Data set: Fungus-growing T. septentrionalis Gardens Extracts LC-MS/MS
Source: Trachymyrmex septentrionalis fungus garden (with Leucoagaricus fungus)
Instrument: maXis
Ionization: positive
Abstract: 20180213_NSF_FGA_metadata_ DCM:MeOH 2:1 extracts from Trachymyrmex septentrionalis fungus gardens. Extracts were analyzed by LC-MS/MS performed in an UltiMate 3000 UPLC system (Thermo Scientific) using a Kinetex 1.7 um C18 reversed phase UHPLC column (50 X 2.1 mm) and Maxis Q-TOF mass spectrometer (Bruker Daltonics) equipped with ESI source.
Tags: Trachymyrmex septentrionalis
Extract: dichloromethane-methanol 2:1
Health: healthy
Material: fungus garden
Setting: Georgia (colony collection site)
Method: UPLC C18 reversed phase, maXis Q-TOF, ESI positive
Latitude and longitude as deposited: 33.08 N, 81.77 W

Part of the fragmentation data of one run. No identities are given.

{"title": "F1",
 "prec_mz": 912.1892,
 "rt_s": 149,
 "mz_array": [149.073,180.062,196.903,229.953,291.157,292.156,293.170,294.172,295.191,314.048,400.074,413.126,520.746,533.623,602.020,609.074,644.016,644.717,644.993,645.064,678.242,695.951,696.630,713.953,754.624,786.542,840.116],
 "intensity_array": [0.08,0.09,0.07,0.06,1.00,0.23,0.45,0.10,0.05,0.07,0.06,0.08,0.06,0.05,0.04,0.06,0.26,0.05,0.06,0.07,0.08,0.04,0.04,0.06,0.05,0.04,0.07]}

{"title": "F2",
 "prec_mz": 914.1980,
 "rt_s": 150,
 "mz_array": [176.019,196.857,220.891,291.155,291.901,292.158,292.868,293.170,294.176,296.091,296.154,309.159,409.417,424.071,436.723,440.901,445.467,490.834,545.812,566.837,590.890,609.025,620.858,636.787,643.913,644.003,644.978,645.077,646.014,647.320,649.093,680.247,714.051,776.909,832.788],
 "intensity_array": [0.13,0.04,0.07,1.00,0.05,0.21,0.04,0.98,0.19,0.10,0.05,0.09,0.07,0.08,0.05,0.08,0.09,0.05,0.05,0.05,0.05,0.04,0.08,0.08,0.06,0.58,0.08,0.06,0.10,0.10,0.05,0.04,0.05,0.07,0.07]}

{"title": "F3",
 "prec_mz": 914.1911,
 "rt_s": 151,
 "mz_array": [216.047,291.157,292.131,292.166,293.110,293.167,294.184,323.050,331.229,334.206,421.128,434.879,442.830,468.879,473.735,522.815,527.660,578.050,592.038,602.073,622.069,622.139,635.582,643.919,644.010,644.037,644.091,644.977,645.023,697.912,697.959,739.786,742.070,786.067,792.130,806.571],
 "intensity_array": [0.12,0.39,0.08,0.25,0.09,1.00,0.23,0.10,0.10,0.09,0.13,0.08,0.06,0.06,0.06,0.06,0.12,0.10,0.09,0.08,0.07,0.10,0.11,0.07,0.48,0.48,0.09,0.08,0.08,0.07,0.08,0.06,0.07,0.07,0.09,0.09]}

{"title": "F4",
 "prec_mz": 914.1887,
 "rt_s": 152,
 "mz_array": [222.867,290.881,291.155,292.162,293.172,294.171,323.031,323.079,329.070,384.047,471.003,502.857,538.019,561.923,583.123,596.104,622.047,643.949,644.010,645.010,645.071,646.024,648.141,656.965,674.983,706.014,710.662,753.767,849.978],
 "intensity_array": [0.05,0.11,0.35,0.17,1.00,0.19,0.12,0.07,0.09,0.05,0.07,0.05,0.10,0.04,0.08,0.07,0.13,0.04,0.42,0.11,0.05,0.06,0.07,0.04,0.05,0.11,0.05,0.07,0.05]}

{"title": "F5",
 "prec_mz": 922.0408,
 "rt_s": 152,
 "mz_array": [272.874,301.066,302.058,303.060,304.060,305.137,371.036,475.858,488.966,493.273,545.078,570.863,595.086,599.016,621.990,622.927,622.990,623.106,643.988,675.128,677.932,687.103,812.906,845.926],
 "intensity_array": [0.11,1.00,0.20,0.43,0.14,0.06,0.08,0.07,0.07,0.09,0.06,0.05,0.08,0.06,0.19,0.07,0.07,0.05,0.07,0.06,0.08,0.15,0.06,0.13]}

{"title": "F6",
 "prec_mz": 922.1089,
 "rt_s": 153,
 "mz_array": [225.066,301.067,302.073,303.068,323.057,344.054,492.015,493.028,588.304,622.062,623.019,641.088,642.196,644.030,679.964,742.777,752.793,771.070,792.054],
 "intensity_array": [0.06,1.00,0.26,0.28,0.11,0.04,0.06,0.07,0.04,0.05,0.06,0.06,0.04,0.05,0.04,0.05,0.05,0.06,0.08]}

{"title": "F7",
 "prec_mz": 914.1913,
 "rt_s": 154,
 "mz_array": [161.969,289.136,289.928,292.167,293.188,294.146,294.180,301.082,323.054,332.160,340.113,348.204,447.010,547.904,581.409,627.939,629.597,635.162,643.996,644.059,645.034,655.849,656.971,668.124,673.898,703.995,706.011,734.070,750.903,772.948,778.081,826.039],
 "intensity_array": [0.14,0.10,0.11,0.10,1.00,0.16,0.07,0.13,0.26,0.08,0.06,0.09,0.05,0.09,0.12,0.06,0.10,0.10,0.15,0.12,0.10,0.09,0.10,0.07,0.05,0.18,0.10,0.09,0.07,0.07,0.08,0.08]}

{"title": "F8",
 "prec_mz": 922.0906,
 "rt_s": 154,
 "mz_array": [204.021,256.868,301.072,301.124,302.073,302.959,303.076,304.062,323.071,325.036,384.156,528.962,575.893,583.204,620.923,621.994,635.143,646.934,648.029,679.993,692.656,697.083,721.062,752.821,769.751,783.059,855.792,860.151,922.082],
 "intensity_array": [0.07,0.06,1.00,0.08,0.31,0.10,0.10,0.07,0.07,0.07,0.06,0.08,0.08,0.04,0.06,0.09,0.05,0.07,0.04,0.06,0.07,0.06,0.06,0.05,0.07,0.06,0.06,0.07,0.12]}

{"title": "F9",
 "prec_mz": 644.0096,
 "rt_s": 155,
 "mz_array": [214.884,225.002,229.926,250.913,258.975,290.005,293.967,332.904,345.933,351.959,352.024,360.185,361.881,371.962,389.164,389.901,393.965,442.130,456.998,500.004,501.999,518.010,539.981,541.990,562.056,582.010,599.934,602.012,602.271,617.982,619.925,637.962,639.861,639.965,644.019],
 "intensity_array": [0.11,0.11,0.10,0.09,0.10,0.08,0.07,0.12,0.08,0.07,0.17,0.11,0.08,0.09,0.12,0.14,0.13,0.16,0.10,0.10,0.07,0.19,0.11,0.10,0.13,0.13,0.08,1.00,0.16,0.11,0.08,0.16,0.08,0.28,0.52]}

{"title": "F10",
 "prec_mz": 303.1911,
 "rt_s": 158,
 "mz_array": [98.094,102.056,136.988,144.098,157.886,158.117,158.881,159.115,160.052,173.225],
 "intensity_array": [0.32,0.10,0.17,0.12,0.10,1.00,0.11,0.12,0.11,0.05]}

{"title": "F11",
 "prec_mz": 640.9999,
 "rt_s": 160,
 "mz_array": [168.004,169.095,205.013,206.971,207.950,215.022,236.058,254.928,267.951,299.974,335.114,354.969,361.095,371.956,373.997,381.114,393.968,409.920,437.064,441.148,448.123,453.218,457.048,478.994,539.135,568.942,582.020,583.023,601.924,602.020,602.102,602.987,603.032,623.010,631.015,635.944],
 "intensity_array": [0.11,0.07,0.10,0.06,0.11,0.12,0.11,0.10,0.07,0.10,0.08,0.07,0.08,0.07,0.10,0.06,0.09,0.08,0.07,0.07,0.08,0.11,0.07,0.09,0.10,0.09,0.13,0.07,0.06,1.00,0.09,0.07,0.25,0.07,0.18,0.07]}

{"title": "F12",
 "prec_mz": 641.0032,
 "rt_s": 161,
 "mz_array": [249.069,273.059,295.055,300.009,303.020,322.969,332.878,339.076,353.975,449.130,476.193,495.702,518.016,521.995,538.019,540.049,582.025,601.945,602.016,602.995,603.030,619.953],
 "intensity_array": [0.04,0.06,0.07,0.07,0.09,0.05,0.04,0.05,0.05,0.06,0.04,0.04,0.05,0.05,0.05,0.05,0.07,0.06,1.00,0.08,0.05,0.06]}

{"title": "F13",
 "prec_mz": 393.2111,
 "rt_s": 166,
 "mz_array": [100.974,106.993,149.033,192.076,194.842,206.972,214.105,245.107,252.045,263.866,271.935,272.881,290.927,300.796,307.133,309.972,319.140,329.166,337.348,393.212],
 "intensity_array": [0.20,0.15,0.17,0.14,0.10,0.07,0.09,0.07,0.12,0.16,0.11,0.14,0.09,0.12,0.12,0.11,0.11,0.14,0.13,1.00]}

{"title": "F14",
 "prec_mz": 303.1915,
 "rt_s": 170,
 "mz_array": [113.065,133.100,144.104,145.109,193.011,211.081,269.068,270.074],
 "intensity_array": [0.13,0.13,1.00,0.21,0.08,0.06,0.09,0.06]}

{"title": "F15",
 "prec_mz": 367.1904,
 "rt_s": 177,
 "mz_array": [119.049,135.067,148.076,151.080,178.048,197.029,204.970,208.095,210.762,220.086,236.084,239.983,250.142,264.077,275.152,304.970,323.223,325.022,359.254],
 "intensity_array": [0.07,0.12,0.73,0.12,0.09,0.08,0.09,1.00,0.08,0.20,0.09,0.07,0.08,0.13,0.09,0.08,0.10,0.12,0.10]}

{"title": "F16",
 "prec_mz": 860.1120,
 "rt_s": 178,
 "mz_array": [194.857,212.869,222.951,235.127,239.054,239.090,240.060,240.085,240.106,299.049,368.794,388.952,413.829,513.125,581.588,588.993,621.987,637.071,638.943,642.816,644.012,645.008,669.875,673.777,684.644,695.965,705.972,813.093],
 "intensity_array": [0.07,0.08,0.05,0.07,0.08,1.00,0.05,0.12,0.08,0.08,0.08,0.06,0.07,0.06,0.04,0.06,0.05,0.06,0.05,0.05,0.06,0.06,0.05,0.04,0.07,0.04,0.06,0.05]}

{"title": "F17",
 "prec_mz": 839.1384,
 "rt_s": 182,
 "mz_array": [151.020,218.116,218.754,219.114,222.831,328.066,351.848,364.909,366.910,393.214,461.917,480.520,494.419,513.075,551.812,602.005,610.081,623.377,625.048,629.149,647.158,669.256,678.009,678.939,696.005,795.258,805.866,814.315],
 "intensity_array": [0.13,1.00,0.04,0.21,0.09,0.06,0.14,0.06,0.09,0.09,0.08,0.15,0.19,0.09,0.08,0.06,0.06,0.10,0.06,0.15,0.12,0.12,0.06,0.09,0.10,0.07,0.05,0.20]}

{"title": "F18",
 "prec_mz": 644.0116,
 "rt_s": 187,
 "mz_array": [187.964,207.949,243.134,273.912,290.006,314.109,330.952,332.936,349.130,384.823,388.770,393.997,394.968,405.082,415.966,434.114,435.984,444.004,455.983,484.832,499.998,517.995,519.004,538.019,542.044,561.992,562.034,573.162,582.022,601.953,602.020,603.022,617.942,621.981,641.530,644.008],
 "intensity_array": [0.06,0.08,0.08,0.09,0.07,0.10,0.08,0.09,0.11,0.09,0.06,0.13,0.08,0.06,0.08,0.08,0.07,0.06,0.06,0.08,0.06,0.08,0.07,0.07,0.07,0.06,0.09,0.07,0.15,0.10,1.00,0.22,0.06,0.08,0.10,0.55]}

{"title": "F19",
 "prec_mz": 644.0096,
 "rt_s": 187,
 "mz_array": [144.976,281.082,291.155,297.984,308.870,311.010,315.339,399.092,400.430,426.723,439.225,455.983,457.003,477.980,478.039,493.037,534.220,538.017,539.947,540.025,545.400,562.004,579.962,582.031,583.033,600.317,602.022,602.121,602.167,603.034,617.961,618.969,620.003,628.291,637.981,639.960],
 "intensity_array": [0.08,0.06,0.07,0.12,0.05,0.13,0.06,0.09,0.07,0.09,0.06,0.08,0.07,0.06,0.10,0.06,0.10,0.05,0.08,0.06,0.06,0.13,0.08,0.17,0.05,0.06,1.00,0.06,0.06,0.16,0.06,0.05,0.12,0.06,0.09,0.19]}

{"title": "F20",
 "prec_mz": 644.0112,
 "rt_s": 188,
 "mz_array": [164.044,213.117,313.974,332.944,333.990,380.047,428.913,455.997,465.103,480.045,484.081,489.759,499.928,500.005,501.984,518.011,518.998,519.972,538.026,539.017,539.995,563.003,563.078,566.317,582.018,582.034,602.021,603.028,614.762,619.940,622.010,637.974,638.991,639.978,641.007,644.009],
 "intensity_array": [0.07,0.10,0.11,0.07,0.09,0.11,0.11,0.11,0.08,0.08,0.09,0.07,0.07,0.08,0.07,0.36,0.08,0.07,0.13,0.10,0.13,0.18,0.09,0.08,0.08,0.10,1.00,0.26,0.09,0.07,0.11,0.14,0.08,0.17,0.09,0.74]}

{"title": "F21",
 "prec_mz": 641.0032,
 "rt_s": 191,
 "mz_array": [335.924,374.742,378.010,444.755,444.936,451.041,453.997,455.996,457.268,464.878,474.181,479.169,530.819,532.987,537.901,540.004,541.962,541.998,543.149,550.108,562.011,579.969,581.994,582.027,602.022,603.020,630.988,631.522],
 "intensity_array": [0.08,0.07,0.07,0.05,0.07,0.05,0.05,0.05,0.04,0.07,0.05,0.06,0.07,0.04,0.05,0.12,0.06,0.13,0.06,0.08,0.09,0.05,0.04,0.08,1.00,0.09,0.04,0.06]}

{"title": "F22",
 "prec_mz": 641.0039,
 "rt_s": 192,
 "mz_array": [166.155,214.911,250.936,290.969,302.161,311.057,313.148,326.182,341.020,343.671,366.708,414.958,428.109,450.095,454.006,476.871,477.991,494.073,497.947,498.969,517.956,520.002,535.757,539.945,546.843,558.005,562.035,580.118,583.026,602.023,603.040,604.014,604.116,619.978,620.237,623.006],
 "intensity_array": [0.19,0.10,0.09,0.11,0.09,0.09,0.13,0.11,0.19,0.11,0.14,0.14,0.08,0.09,0.15,0.10,0.11,0.14,0.11,0.11,0.09,0.15,0.14,0.09,0.12,0.09,0.09,0.10,0.16,1.00,0.50,0.12,0.10,0.12,0.13,0.09]}

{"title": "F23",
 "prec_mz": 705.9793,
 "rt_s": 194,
 "mz_array": [142.082,224.018,295.195,314.176,333.172,350.962,393.962,411.785,424.957,429.811,455.985,465.996,474.973,489.030,496.830,569.118,580.183,582.009,600.947,602.013,603.029,617.950,622.040,623.984,625.551,633.382,644.014,644.884,645.023,656.007,659.958,677.788,685.952,695.753,702.307,705.983],
 "intensity_array": [0.11,0.11,0.17,0.12,0.06,0.08,0.08,0.09,0.05,0.08,0.08,0.09,0.07,0.08,0.10,0.14,0.06,0.14,0.06,0.23,0.12,0.15,0.09,0.10,0.06,0.19,1.00,0.06,0.11,0.06,0.14,0.07,0.06,0.11,0.10,0.30]}

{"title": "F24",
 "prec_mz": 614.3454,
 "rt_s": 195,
 "mz_array": [185.095,206.943,259.025,339.224,362.123,387.202,399.284,403.070,410.733,441.351,460.434,461.934,492.200,546.070,553.229,566.226,614.348],
 "intensity_array": [0.13,0.24,0.21,0.15,0.24,0.20,0.11,0.19,0.10,0.18,0.33,0.07,0.13,0.12,0.18,0.13,1.00]}

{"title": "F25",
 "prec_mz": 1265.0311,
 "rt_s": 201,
 "mz_array": [176.062,233.081,284.106,292.150,327.890,428.234,484.754,552.893,610.102,620.919,621.424,634.897,644.015,645.017,866.441,873.841,875.519,883.042,896.509,965.552,979.919,1075.919,1091.734],
 "intensity_array": [0.09,0.10,0.08,0.06,0.08,0.09,0.05,0.10,0.09,0.06,0.13,0.08,1.00,0.18,0.08,0.18,0.08,0.11,0.05,0.12,0.11,0.08,0.09]}

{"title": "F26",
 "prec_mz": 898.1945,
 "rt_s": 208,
 "mz_array": [188.036,218.114,275.160,277.177,278.136,278.185,279.189,590.067,607.016,643.914,644.010,645.028,691.402,743.042,773.129],
 "intensity_array": [0.05,0.13,0.09,1.00,0.08,0.32,0.11,0.05,0.04,0.05,0.35,0.08,0.04,0.04,0.04]}

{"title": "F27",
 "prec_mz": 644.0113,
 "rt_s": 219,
 "mz_array": [200.997,254.085,259.938,265.091,285.923,367.197,369.205,373.960,386.959,392.979,407.223,425.119,442.930,448.929,455.983,456.990,468.988,482.713,518.014,528.919,530.960,538.009,540.010,546.197,581.998,583.017,601.947,602.010,603.009,603.044,617.961,620.948,622.029,631.005,639.972,644.014],
 "intensity_array": [0.16,0.16,0.15,0.10,0.11,0.11,0.14,0.08,0.11,0.10,0.15,0.08,0.15,0.13,0.16,0.13,0.11,0.09,0.24,0.12,0.11,0.09,0.15,0.19,0.17,0.15,0.11,0.90,0.18,0.09,0.09,0.11,0.12,0.12,0.25,1.00]}

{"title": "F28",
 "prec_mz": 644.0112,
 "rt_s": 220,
 "mz_array": [134.893,247.921,290.007,293.996,303.043,325.946,369.956,373.973,394.804,406.932,455.991,457.082,458.984,482.722,500.024,519.989,538.014,542.003,562.013,582.030,596.931,602.039,603.027,619.966,641.350,644.009],
 "intensity_array": [0.09,0.07,0.08,0.09,0.10,0.07,0.08,0.07,0.05,0.08,0.12,0.08,0.09,0.10,0.04,0.09,0.09,0.05,0.04,0.18,0.08,0.39,0.19,0.06,0.04,1.00]}

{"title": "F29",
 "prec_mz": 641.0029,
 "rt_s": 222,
 "mz_array": [210.116,327.118,342.949,355.091,374.162,378.992,386.836,394.018,415.991,467.019,472.721,500.816,505.905,520.985,530.308,532.816,540.015,579.019,591.361,599.975,602.017,602.310,603.030,603.115,607.011,619.964,638.969,640.999],
 "intensity_array": [0.17,0.13,0.16,0.14,0.10,0.13,0.10,0.15,0.09,0.08,0.18,0.10,0.14,0.09,0.13,0.13,0.07,0.08,0.15,0.07,1.00,0.08,0.05,0.08,0.14,0.21,0.11,0.50]}

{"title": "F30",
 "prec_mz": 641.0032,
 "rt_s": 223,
 "mz_array": [133.087,235.070,240.080,258.943,266.077,286.990,329.089,355.160,363.049,374.033,386.976,387.136,388.225,393.976,394.978,396.786,397.173,416.969,422.892,435.993,436.880,436.998,455.973,477.970,497.221,510.935,536.747,538.023,540.997,577.283,602.025,602.977,603.081,606.270,608.293,631.022],
 "intensity_array": [0.14,0.08,0.08,0.07,0.08,0.09,0.08,0.05,0.09,0.08,0.07,0.07,0.07,0.10,0.07,0.07,0.11,0.08,0.10,0.11,0.11,0.08,0.14,0.07,0.07,0.07,0.07,0.14,0.10,0.06,1.00,0.08,0.06,0.06,0.06,0.06]}

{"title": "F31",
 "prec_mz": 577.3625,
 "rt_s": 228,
 "mz_array": [133.087,135.097,144.074,147.108,155.093,175.085,177.083,177.114,178.110,192.132,219.118,221.138,230.110,239.089,240.885,242.080,285.150,290.891,303.149,311.208,346.121,366.996,375.162,393.177,399.243,424.825,425.030,436.926,437.212,439.989,458.947,466.902,482.679,484.944,501.982,562.147],
 "intensity_array": [1.00,0.12,0.13,0.12,0.14,0.22,0.13,0.49,0.08,0.10,0.10,0.31,0.07,0.08,0.13,0.10,0.08,0.06,0.09,0.15,0.10,0.13,0.07,0.07,0.07,0.07,0.07,0.07,0.11,0.09,0.07,0.11,0.11,0.08,0.07,0.11]}

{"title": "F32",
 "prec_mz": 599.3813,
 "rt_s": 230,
 "mz_array": [131.075,133.086,144.083,147.092,155.102,166.090,177.110,178.121,199.123,207.076,219.120,221.141,222.140,223.158,243.115,243.149,265.163,282.188,289.009,296.165,308.978,319.096,331.127,391.099,397.255,413.988,441.292,450.213,492.740,516.864,519.904,528.721,547.330,560.367,566.444,597.327],
 "intensity_array": [0.07,1.00,0.11,0.15,0.30,0.13,0.32,0.28,0.11,0.08,0.08,0.09,0.11,0.07,0.10,0.16,0.09,0.08,0.08,0.07,0.07,0.09,0.08,0.07,0.07,0.11,0.09,0.12,0.08,0.07,0.08,0.08,0.08,0.09,0.07,0.17]}

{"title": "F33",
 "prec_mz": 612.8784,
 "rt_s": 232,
 "mz_array": [123.077,131.070,133.087,134.089,135.104,157.092,159.024,177.115,199.043,207.120,221.144,226.043,226.116,233.287,246.042,342.940,344.968,352.837,389.887,391.211,397.246,437.895,441.831,480.932,488.979,496.018,503.773,538.009,541.290,542.298,558.040,565.736,572.063,594.244,610.336],
 "intensity_array": [0.13,0.15,1.00,0.10,0.11,0.13,0.09,0.32,0.14,0.10,0.17,0.17,0.14,0.04,0.11,0.10,0.13,0.12,0.06,0.11,0.09,0.06,0.09,0.11,0.06,0.06,0.11,0.15,0.08,0.14,0.06,0.04,0.06,0.12,0.09]}

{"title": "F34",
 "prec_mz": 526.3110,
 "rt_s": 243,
 "mz_array": [102.066,111.091,131.057,133.084,144.077,146.101,154.918,166.091,172.030,177.110,195.106,205.010,211.054,232.915,239.145,246.948,253.089,254.057,300.904,317.048,319.118,346.893,347.070,365.156,368.938,378.714,398.133,403.253,406.127,446.920,468.987,476.294,479.228,509.293],
 "intensity_array": [0.19,0.15,0.17,1.00,0.20,0.14,0.16,0.16,0.15,0.43,0.11,0.12,0.10,0.11,0.14,0.14,0.14,0.11,0.10,0.17,0.12,0.14,0.11,0.08,0.12,0.17,0.17,0.16,0.14,0.19,0.12,0.18,0.09,0.14]}

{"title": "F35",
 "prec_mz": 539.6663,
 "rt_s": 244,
 "mz_array": [102.076,123.082,133.091,134.124,135.107,159.106,175.090,177.106,178.117,199.094,221.127,230.909,240.088,314.844,325.041,328.865,330.942,337.109,340.794,387.479,392.975,409.806,417.257,425.687,435.195,436.993,441.745,470.173,490.825,509.214,525.297,528.693,538.133],
 "intensity_array": [0.29,0.20,0.25,0.22,0.21,0.20,0.22,1.00,0.16,0.12,0.21,0.13,0.11,0.08,0.13,0.15,0.10,0.13,0.13,0.17,0.15,0.10,0.15,0.05,0.12,0.07,0.13,0.09,0.15,0.18,0.07,0.14,0.19]}

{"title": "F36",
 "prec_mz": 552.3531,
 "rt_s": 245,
 "mz_array": [102.072,103.071,131.073,133.034,133.090,146.092,159.115,166.086,168.104,177.115,178.114,180.893,188.095,188.106,188.973,195.141,219.113,239.150,265.158,327.199,330.017,330.796,349.053,368.987,380.846,387.157,391.199,397.258,408.949,450.938,474.058,478.012,492.853,507.148,507.273],
 "intensity_array": [0.19,0.14,0.42,0.11,1.00,0.23,0.16,0.17,0.20,0.32,0.11,0.13,0.21,0.21,0.12,0.22,0.18,0.13,0.17,0.20,0.14,0.14,0.10,0.14,0.11,0.15,0.16,0.11,0.15,0.12,0.15,0.13,0.11,0.12,0.10]}

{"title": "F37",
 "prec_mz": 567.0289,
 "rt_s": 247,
 "mz_array": [102.061,116.004,117.089,130.084,133.085,158.116,159.097,161.125,166.089,175.089,177.113,188.118,205.140,219.109,221.144,245.153,262.179,314.011,333.140,334.073,342.899,364.786,366.993,389.913,394.162,394.196,398.236,398.269,403.199,407.112,436.788,438.272,458.131,471.064,479.027,536.519],
 "intensity_array": [0.16,0.17,0.15,0.16,0.90,0.10,0.12,0.12,0.10,0.12,1.00,0.11,0.15,0.18,0.09,0.10,0.10,0.12,0.09,0.13,0.12,0.12,0.09,0.10,0.09,0.15,0.10,0.13,0.13,0.12,0.11,0.10,0.09,0.12,0.13,0.16]}

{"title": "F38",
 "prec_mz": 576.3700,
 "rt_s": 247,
 "mz_array": [131.073,133.086,135.088,161.124,176.104,177.108,188.927,189.043,221.133,249.154,265.179,309.206,323.222,349.157,356.800,369.203,383.210,401.791,420.210,442.715,454.959,464.208,465.010,471.176,508.998,518.964,525.964,527.314,556.805,558.342],
 "intensity_array": [0.17,1.00,0.10,0.11,0.13,0.13,0.11,0.10,0.09,0.10,0.11,0.10,0.10,0.11,0.08,0.10,0.11,0.08,0.06,0.07,0.13,0.11,0.17,0.07,0.08,0.10,0.12,0.15,0.10,0.05]}

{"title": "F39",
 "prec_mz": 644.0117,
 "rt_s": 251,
 "mz_array": [133.082,146.093,177.110,181.018,223.073,234.082,238.044,265.163,266.161,271.938,290.927,290.996,311.006,351.094,360.995,371.712,373.958,391.995,393.970,454.966,455.993,461.123,471.227,490.017,540.001,570.991,595.004,597.941,599.956,602.037,603.334,622.036,639.940,641.411,644.010],
 "intensity_array": [0.26,0.14,0.13,0.11,0.10,0.08,0.07,0.08,0.09,0.12,0.09,0.10,0.10,0.10,0.12,0.07,0.14,0.10,0.07,0.09,0.08,0.13,0.09,0.10,0.15,0.07,0.14,0.09,0.09,0.46,0.07,0.14,0.08,0.10,1.00]}

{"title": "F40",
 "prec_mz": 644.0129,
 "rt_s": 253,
 "mz_array": [102.063,127.106,133.087,146.865,177.108,183.984,210.091,239.055,254.862,269.997,271.041,308.990,311.935,345.098,371.148,382.805,400.986,408.930,456.839,463.935,475.999,492.729,551.258,558.957,567.172,568.943,582.003,584.058,595.340,600.959,602.026,613.348,619.062,619.966,640.979,644.019],
 "intensity_array": [0.24,0.19,0.13,0.13,0.14,0.15,0.16,0.17,0.12,0.12,0.15,0.16,0.12,0.14,0.10,0.18,0.12,0.15,0.18,0.10,0.14,0.11,0.11,0.11,0.11,0.17,0.11,0.12,0.10,0.13,0.80,0.10,0.15,0.10,0.12,1.00]}
